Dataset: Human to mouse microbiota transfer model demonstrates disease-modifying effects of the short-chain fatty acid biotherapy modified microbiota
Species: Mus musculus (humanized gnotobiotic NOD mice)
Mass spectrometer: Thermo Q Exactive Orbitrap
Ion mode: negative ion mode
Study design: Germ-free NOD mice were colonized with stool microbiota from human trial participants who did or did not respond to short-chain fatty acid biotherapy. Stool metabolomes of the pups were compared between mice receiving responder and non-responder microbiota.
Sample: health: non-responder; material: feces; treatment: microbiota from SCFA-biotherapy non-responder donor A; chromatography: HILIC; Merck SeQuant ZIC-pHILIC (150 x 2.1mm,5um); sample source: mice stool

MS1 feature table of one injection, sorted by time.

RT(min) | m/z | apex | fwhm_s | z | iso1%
15.74 | 443.178 | 1.7e6 | 27 | 1 | 22
15.74 | 129.019 | 9.6e5 | 20 | - | -
15.74 | 204.981 | 7.9e5 | 74 | - | -
15.74 | 275.067 | 4.6e5 | 17 | - | -
15.74 | 251.056 | 4.0e5 | 18 | - | -
15.74 | 168.038 | 2.7e5 | 16 | - | -
15.74 | 315.039 | 2.4e5 | 11 | - | -
15.76 | 162.077 | 2.1e6 | 16 | 1 | 7
15.76 | 358.162 | 1.8e6 | 21 | 1 | 18
15.76 | 405.115 | 1.4e6 | 19 | 1 | 19
15.76 | 322.114 | 8.9e5 | 18 | - | -
15.76 | 389.124 | 7.8e5 | 20 | 1 | 18
15.76 | 259.082 | 6.5e5 | 27 | - | -
15.76 | 346.056 | 5.2e5 | 16 | - | -
15.76 | 154.051 | 4.2e5 | 20 | - | -
15.76 | 232.046 | 2.6e5 | 19 | - | -
15.78 | 313.140 | 1.7e6 | 26 | 1 | 18
15.78 | 233.078 | 6.9e5 | 27 | - | -
15.78 | 468.149 | 6.0e5 | 31 | 1 | 26
15.78 | 241.093 | 5.0e5 | 17 | - | -
15.78 | 223.046 | 2.6e5 | 25 | - | -
15.79 | 266.088 | 6.9e5 | 18 | 1 | 14
15.79 | 210.052 | 2.6e5 | 17 | - | -
15.82 | 210.992 | 6.2e5 | 15 | - | -
15.82 | 369.166 | 6.0e5 | 16 | 1 | 24
15.82 | 230.067 | 5.6e5 | 21 | - | -
15.82 | 404.130 | 4.0e5 | 23 | - | -
15.82 | 163.040 | 3.9e5 | 16 | - | -
15.82 | 345.178 | 3.6e5 | 14 | - | -
15.82 | 322.077 | 3.6e5 | 22 | - | -
15.82 | 460.204 | 2.3e5 | 14 | - | -
15.84 | 321.131 | 6.5e5 | 30 | 1 | 18
15.84 | 333.059 | 3.4e5 | 13 | - | -
15.84 | 495.169 | 2.8e5 | 27 | - | -
15.84 | 365.120 | 2.7e5 | 50 | - | -
15.85 | 315.131 | 5.3e5 | 19 | - | -
15.87 | 296.089 | 1.7e6 | 26 | - | -
15.87 | 516.204 | 4.1e5 | 15 | 1 | 26
15.87 | 377.085 | 3.3e5 | 55 | - | -
15.87 | 181.051 | 2.7e5 | 17 | - | -
